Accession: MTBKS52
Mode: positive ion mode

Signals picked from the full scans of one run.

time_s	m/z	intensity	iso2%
481	186.957	5.1e1	-
483	549.266	3.5e1	-
484	102.019	1.7e1	-
484	128.955	5.4e1	-
484	141.965	4.1e1	-
485	557.134	3.9e1	-
485	130.013	1.8e1	-
485	172.000	1.4e1	-
486	112.019	4.0e1	-
487	115.970	2.0e1	-
489	169.978	1.5e1	-
489	186.954	4.4e1	-
489	111.988	2.1e1	-
490	130.013	1.9e1	-
491	149.026	1.5e1	-
492	154.994	2.4e1	-
492	111.523	1.8e1	-
495	145.931	1.7e1	-
495	111.990	2.1e1	-
496	228.191	6.0e1	-
496	186.958	4.7e1	-
499	154.993	1.5e1	-
499	130.012	1.9e1	-
499	159.963	1.6e1	-
500	111.988	2.3e1	-
500	100.514	1.6e1	-
500	156.969	1.4e1	-
502	186.958	4.3e1	-
502	102.021	1.6e1	-
503	130.016	1.6e1	-
504	228.195	2.4e1	-
504	115.968	2.3e1	-
507	141.964	3.7e1	-
507	467.252	1.7e1	-
508	186.954	4.0e1	-
510	158.004	4.2e1	-
511	102.021	1.6e1	-
514	154.988	1.8e1	-
514	130.013	2.1e1	-
515	113.969	5.9e1	-
517	387.159	2.3e1	-
517	112.960	1.4e1	-
520	130.973	4.8e1	-
520	467.250	1.6e1	-
520	271.270	2.7e1	-
521	154.989	1.6e1	-
522	110.022	2.5e1	-
522	115.972	2.2e1	-
523	139.991	2.3e1	-
524	154.994	2.1e1	-
525	111.988	2.6e1	-
525	274.267	2.0e1	-
526	130.011	2.3e1	-
527	467.246	2.4e1	-
527	139.988	1.6e1	-
528	171.992	1.5e1	-
528	154.989	1.7e1	-
530	130.013	2.0e1	-
531	112.968	1.5e1	-
532	100.510	2.0e1	-
533	186.960	3.9e1	-
533	110.021	3.2e1	-
533	186.951	4.3e1	-
533	288.280	1.9e1	-
534	184.990	1.7e1	-
535	334.221	1.7e1	-
538	128.957	4.6e1	-
538	102.013	1.4e1	-
540	128.953	4.6e1	-
540	139.990	2.2e1	-
540	141.964	4.6e1	-
541	169.976	1.5e1	-
541	279.223	3.0e1	-
543	102.018	1.9e1	-
543	130.013	1.7e1	-
546	488.087	1.8e1	-
546	411.152	2.2e1	-
547	489.209	6.9e1	-
547	369.152	6.4e1	-
547	488.236	4.8e1	-
547	222.051	1.4e1	-
547	468.226	1.4e1	-
547	486.070	8.5e1	-
547	425.116	7.5e1	-
547	263.086	2.0e1	-
547	441.052	1.8e1	-
547	265.096	1.7e1	-
548	826.201	5.8e1	-
548	487.073	4.6e1	-
548	366.024	3.7e1	-
548	119.053	1.8e1	-
548	442.075	1.4e1	-
548	111.987	1.6e1	-
550	128.954	4.0e1	-
550	141.961	3.5e1	-
550	128.957	3.9e1	-
551	391.270	1.8e1	-
553	139.998	1.7e1	-
554	113.969	5.2e1	-
555	110.022	2.9e1	-
